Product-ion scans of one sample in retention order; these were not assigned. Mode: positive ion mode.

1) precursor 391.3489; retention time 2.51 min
strong (>30%): 149.0236
medium (5-30%): 167.0346 279.1599
weak (<5%): 57.0731 71.0877 113.1340 121.0283 261.1494

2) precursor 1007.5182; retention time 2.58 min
strong (>30%): 637.3026 724.4091
medium (5-30%): 88.1126 369.2968 370.2999 371.3060 581.2385 654.3328 947.5106 1007.5146
weak (<5%): 354.3399 525.1911 616.1815 638.3065 659.2830 682.3574 736.2891 737.2943 946.5226 976.3542 990.6412

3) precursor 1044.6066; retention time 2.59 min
strong (>30%): 637.3043 654.3306
medium (5-30%): 391.2856 408.3673 581.2411 1044.6094
weak (<5%): 195.1228 391.3408 525.1764

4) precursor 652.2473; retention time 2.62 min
strong (>30%): 635.2916
medium (5-30%): 184.0714 523.1561
weak (<5%): 119.0868 579.2130 579.2367 592.2977 635.3605 637.2992 637.3223 643.3118 644.3110

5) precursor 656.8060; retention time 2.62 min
strong (>30%): 581.2427 583.2483 637.3060 639.3124 656.8104
medium (5-30%): 525.1782 527.1875 582.2466 640.3159 654.3291
weak (<5%): 337.0267 338.0276 339.0280 393.0870 394.0922 469.1131 471.1221 526.1838 584.2563 638.3083 648.2965

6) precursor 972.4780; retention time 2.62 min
strong (>30%): 637.3043 654.3327
medium (5-30%): 581.2427 972.4818
weak (<5%): 525.1796 638.3115

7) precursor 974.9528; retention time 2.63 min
strong (>30%): 637.3053 659.2862 974.9594
medium (5-30%): 581.2398 638.3083 639.3099 654.3289
weak (<5%): 525.1830 582.2471 584.2398 640.3132 641.3152 655.3292 656.3367 660.2838 966.4354

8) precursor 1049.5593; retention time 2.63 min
strong (>30%): 413.2659 659.2865 1049.5634
medium (5-30%): 413.3232
weak (<5%): 301.1418 724.4063 737.4114 929.5175 929.5421 989.5662 989.5902

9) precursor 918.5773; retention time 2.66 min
strong (>30%): 637.3051 918.5754
medium (5-30%): 581.2417
weak (<5%): 282.2800 393.0848 525.1811 635.2687 659.2863

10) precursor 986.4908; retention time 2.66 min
strong (>30%): 637.3027 682.3618 986.4896
medium (5-30%): 350.3197 581.2394 654.3368 655.3380 659.2662 659.2908 660.2949 675.2483
weak (<5%): 350.1776 525.1776 554.2599 581.2670 638.3112 639.2917 656.3265 676.2576 676.2815 677.2589 677.2842 924.3760 926.2942 942.3583 945.4891

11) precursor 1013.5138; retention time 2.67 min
strong (>30%): 376.3201 377.3212 637.3027 659.2914 736.4084 1013.5218
medium (5-30%): 493.3529 581.2441 638.2825 654.3281 660.2940 893.2678 953.2758 953.4958 974.9344
weak (<5%): 100.1117 483.2477 492.3525 493.3307 525.1720 525.2007 581.2684 622.3527 638.3162 736.3682 951.4138 974.8874 975.4228

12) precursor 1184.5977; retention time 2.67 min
strong (>30%): 531.2740 1184.5991
medium (5-30%): 397.2008 548.3013 637.3057 654.3323
weak (<5%): 119.0854 263.1274 307.1162 411.1792 581.2415

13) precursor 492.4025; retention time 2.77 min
strong (>30%): 102.1291 492.4006
medium (5-30%): 163.0150 363.1743 433.2702 475.2943
weak (<5%): 86.0973 100.1115 124.9980 181.0223 251.0427 307.1083 419.2426

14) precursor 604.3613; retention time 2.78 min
strong (>30%): 604.3656
medium (5-30%): 74.0981 119.0848 531.2772 546.3627
weak (<5%): 88.1179 104.1132 133.0584 411.1757 413.2737 487.2659 487.2911 587.3615 602.4257

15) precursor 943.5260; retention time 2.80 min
strong (>30%): 553.2565 943.5344
medium (5-30%): 413.2668

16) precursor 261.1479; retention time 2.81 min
strong (>30%): 98.9751 140.0027 140.9991 141.0388 159.0332 201.0163
medium (5-30%): 99.9787 107.0849 141.0081 191.0922 201.0543 201.0649 201.1023 202.8997 244.1069 244.1257
weak (<5%): 88.1152 119.0890

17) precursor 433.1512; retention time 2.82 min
strong (>30%): 321.0270 377.0929 416.2185 433.1553
medium (5-30%): 119.0847
weak (<5%): 98.9847 120.0891 135.0781 175.0133 181.0248 223.0501 239.0471 244.9953 321.0566 375.8966

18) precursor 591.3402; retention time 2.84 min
strong (>30%): 591.3380
medium (5-30%): 59.0625 119.0853 532.2817
weak (<5%): 60.0670 88.1145 120.0897 135.0797 177.1281 184.0715 200.2353 263.1297 264.1311 397.1887 398.2024 411.1862 412.1895 531.2130 531.2546 531.2846 533.3713 574.3851

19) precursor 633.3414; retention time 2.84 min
strong (>30%): 102.1281 633.3467
medium (5-30%): 59.0625 103.1313 533.2677 533.2950 534.2759 616.1807
weak (<5%): 100.1095 101.1166 103.0836 119.0878 120.0860 498.1545 534.2557 571.1683 571.1879 573.2481

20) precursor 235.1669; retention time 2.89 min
strong (>30%): 235.1686
medium (5-30%): 179.1053
weak (<5%): 57.0720 98.9735 131.9584 131.9714 134.0680 156.9772 174.0782 175.0115 207.0940 218.1051 218.1124 220.1277

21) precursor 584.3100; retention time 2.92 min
strong (>30%): 539.2536 584.3151
medium (5-30%): 159.0797 483.1917
weak (<5%): 88.1156 100.1129 107.0491 131.0841 144.0583 175.0150 183.1135 219.1693 220.1750 231.0776 253.1227 371.2144 413.2563 425.2888 497.2937 524.2133 549.3651 567.3528 567.4525 582.4339

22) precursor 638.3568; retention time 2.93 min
strong (>30%): 638.3569
medium (5-30%): 100.1123 539.2555 553.2581 582.2399
weak (<5%): 159.0823 240.0532 393.0790 470.1191 483.1827 525.1250 526.1777 537.2683 554.3070 556.2543 576.3255 576.3356 578.1906 578.2351 581.2559 582.2764 603.4739 621.3023 636.2570

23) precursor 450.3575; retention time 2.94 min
strong (>30%): 59.0622 433.1538
medium (5-30%): 60.0650 60.0840 88.1126 149.0303 283.2620 391.2749 433.3512
weak (<5%): 102.1295 279.1486 321.0200 367.2180 391.2980 415.3417

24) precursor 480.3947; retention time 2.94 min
strong (>30%): 88.1123 89.1156 480.3969
weak (<5%): 88.9179 90.1187 281.0459 420.2074 445.3712 463.1581 463.3889

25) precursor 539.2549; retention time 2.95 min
strong (>30%): 184.0705 539.2552
medium (5-30%): 107.0433 131.0519 144.0520 159.0809 185.0748 374.9744 387.2652 479.1822 483.1892 495.3036 521.3794
weak (<5%): 104.1097 116.0657 119.0847 175.0077 231.0739 419.2124 479.2764 495.3168 521.3536 522.3328

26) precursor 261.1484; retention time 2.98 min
strong (>30%): 98.9740 141.0391 159.0326 201.0338
medium (5-30%): 54.9880 96.9559 98.9831 99.9832 138.9975 139.9998 140.0093 140.9637 158.9925 160.0363 178.0730 200.9763 244.1246
weak (<5%): 97.9966 99.9745 100.0189

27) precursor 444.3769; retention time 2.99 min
strong (>30%): 324.2291 444.3809
medium (5-30%): 59.0627 88.1150 185.1184 310.2148 311.2897 315.1738 323.2246 383.2648 384.2515 399.2548 427.2403 427.3033 427.3312
weak (<5%): 100.1133 102.1265 133.0950 233.1828 297.2397 315.1999 325.2240 342.2325 384.2249 384.2831 384.2978 409.3773 427.3648

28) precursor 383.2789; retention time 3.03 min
strong (>30%): 323.2265
weak (<5%): 309.2135 324.2286

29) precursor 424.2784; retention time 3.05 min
strong (>30%): 239.1484 323.2269 407.3377
medium (5-30%): 89.0615 133.0864 177.1124 325.2942 341.2194 341.2298 383.2453 406.2627
weak (<5%): 71.0856 88.1112 151.0934 174.1574 196.1276 221.1392 236.1449 249.1852 266.1535 323.2606 325.3118 342.1980 364.2247 364.2447 383.2156 388.2755 389.2698

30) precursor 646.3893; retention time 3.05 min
strong (>30%): 646.3925
medium (5-30%): 114.0672 239.1352 256.1462 256.1828 301.0718 391.2871 433.2193 459.2826 461.2988 559.3506 586.2272 586.3766
weak (<5%): 116.1076 219.0839 239.1230 255.1571 266.1709 302.0626 323.2276 417.2495 460.2692 460.2889 481.2590 482.2287 494.2636 526.2360 629.4611

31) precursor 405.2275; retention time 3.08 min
strong (>30%): 405.2285
medium (5-30%): 149.0181 345.2159 388.3005
weak (<5%): 59.0620 239.1106 322.1833 327.2905 329.2878 345.1856 345.3036 345.3194 347.2090 363.2140 388.1825

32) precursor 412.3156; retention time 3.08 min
strong (>30%): 352.3124
medium (5-30%): 100.1125 275.2576 351.3073 395.2980 412.3196
weak (<5%): 57.0739 71.0866 88.1147 107.0721 150.0513 191.1412 278.2746 311.2928 324.2259 329.2519 330.2314 334.3114 346.3010 352.1710 359.3268 374.2977 394.3189 395.3907

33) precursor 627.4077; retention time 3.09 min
strong (>30%): 219.1749
medium (5-30%): 59.0655 237.1193 237.1364 413.2631 444.3741 567.2868 567.3339
weak (<5%): 89.0592 237.0732 424.1978 567.3809 610.3896 610.4471

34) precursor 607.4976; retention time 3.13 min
strong (>30%): 323.2249 607.4944
weak (<5%): 322.2080 341.2352 547.2460

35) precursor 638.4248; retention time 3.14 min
strong (>30%): 638.4244
medium (5-30%): 59.0623 621.3127
weak (<5%): 88.1133 248.2369 293.2103 294.2127 307.0999 363.1702 415.2986 415.3186 419.2340 475.2985 553.2518 582.2205 582.2385 582.2521 582.2755 593.3512 593.3740 620.3080 621.3439

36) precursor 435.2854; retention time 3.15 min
strong (>30%): 435.2878
medium (5-30%): 109.0043 127.0174 165.0317 382.3214 400.3289
weak (<5%): 59.0630 127.0847 137.1307 153.0231 169.0246 181.9526 183.0419 224.1449 267.2097 329.2457 334.1684 352.1554 352.2026 354.3187 373.2992 403.3148 418.2221 418.3318 418.3448

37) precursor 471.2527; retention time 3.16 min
strong (>30%): 471.2551
medium (5-30%): 328.2920 413.2650 436.2894
weak (<5%): 127.0149 165.0305 301.1432 323.2255 327.2910 329.2406 411.2709 427.4032 434.9161 435.2919 436.3874 454.3013 456.3227

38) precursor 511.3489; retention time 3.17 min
strong (>30%): 511.3506
medium (5-30%): 59.0634
weak (<5%): 104.1064 184.0702 185.0797 331.2181 368.2866 391.2338 429.2384 451.2679 451.3107 453.2569 455.1252 476.3412 493.3483

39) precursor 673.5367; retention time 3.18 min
strong (>30%): 329.2430 673.5350
medium (5-30%): 367.2824 389.2600 613.5016
weak (<5%): 315.2287 631.5045

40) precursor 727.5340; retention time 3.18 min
strong (>30%): 667.5168
medium (5-30%): 309.2101 323.2251 383.2505 443.2662 607.4955 727.5394

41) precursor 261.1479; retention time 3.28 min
strong (>30%): 98.9758 141.0053 141.0373 158.9984 159.0341 160.0370 201.0616
medium (5-30%): 54.9859 71.9558 88.1160 99.9787 139.0029 140.0041 141.0454 159.9989 201.0115 220.0871 233.1314 244.1348

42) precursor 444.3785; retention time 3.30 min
strong (>30%): 59.0628 444.3821
medium (5-30%): 324.2307 384.2479 384.2859 427.2986
weak (<5%): 88.1117 89.0619 100.1133 102.1354 121.0666 133.0829 185.1197 217.9715 315.1712 315.1898 323.2204 347.3184 367.3225 427.3697

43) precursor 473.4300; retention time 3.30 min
strong (>30%): 413.2675
medium (5-30%): 59.0636 88.1144 473.4299
weak (<5%): 301.1363 353.1241 353.2448 411.9591 413.2235 414.2619

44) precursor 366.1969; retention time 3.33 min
strong (>30%): 88.1128 279.0932
medium (5-30%): 201.0439 223.1081 349.2923
weak (<5%): 84.0785 89.0636 127.0848 153.0986 181.0594 195.1229 196.1376 244.8817 265.1071 282.1760 283.1583 283.1704 307.2906 308.1955 314.9182 331.2492 349.1896 349.2107

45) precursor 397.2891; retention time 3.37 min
strong (>30%): 155.0377 173.0417 285.1659 337.1133 337.2384
medium (5-30%): 59.0627 84.0878 88.1138 100.1098 102.1262 114.0659 135.0809 155.0246 216.9521 267.1471 274.9499 336.9746 337.0109 337.0303 337.2104 338.9713 352.3722 380.3153
weak (<5%): 256.9675

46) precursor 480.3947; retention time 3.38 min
strong (>30%): 88.1133 480.3974
medium (5-30%): 89.1160
weak (<5%): 90.0758 90.0919 90.1192 133.0854 149.0214 149.0343 161.1193 239.1547 270.1650 307.1903 393.2250 420.2024 420.2780 438.2482 445.3578 445.3816 462.4141 463.3646 463.3813 463.4117 478.8640

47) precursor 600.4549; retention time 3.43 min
strong (>30%): 600.4571
medium (5-30%): 177.0906 415.2539
weak (<5%): 89.0623 133.0647 133.0858 221.1356 265.1634 327.1977 371.2277 541.3270 583.3849 583.4316

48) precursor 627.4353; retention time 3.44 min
strong (>30%): 627.4379
medium (5-30%): 59.0632 413.2564 567.2568
weak (<5%): 88.1144 97.0738 213.1447 237.0851 237.1259 413.2806 505.1823 507.1432 521.1573 545.1766 565.1921 566.2319 568.3448 595.4324

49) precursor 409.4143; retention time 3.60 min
strong (>30%): 149.0228 150.0263 392.2860
medium (5-30%): 167.0331 168.0364 280.1617
weak (<5%): 57.0721 71.0874 72.0909 100.1126 113.1326 114.1369 121.0276 261.1447 262.1476 279.1576 391.2831

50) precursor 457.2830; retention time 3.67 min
strong (>30%): 323.2266 337.2415 397.2897 401.2262 457.2868
medium (5-30%): 88.1128 173.0421 285.1652 289.1011 345.1568
weak (<5%): 155.0295 289.0861 290.9843 295.1354 323.2588 336.9246 341.2389 396.0196 399.2943 408.3519 415.3034 416.2656 440.2579

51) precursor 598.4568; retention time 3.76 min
strong (>30%): 405.3725
medium (5-30%): 429.3726 545.3826 581.4030
weak (<5%): 447.3839 470.3752 471.3829 501.3935 509.3631 527.3730 563.3906

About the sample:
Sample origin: Rattus norvegicus
Study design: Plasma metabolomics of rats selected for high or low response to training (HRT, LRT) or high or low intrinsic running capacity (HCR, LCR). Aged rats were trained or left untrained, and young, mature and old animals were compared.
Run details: time: 14 week of age; strain: low capacity runner (LCR); treatment: untrained control; sex: Male; material: plasma; method: RP LC-QTOF
Title: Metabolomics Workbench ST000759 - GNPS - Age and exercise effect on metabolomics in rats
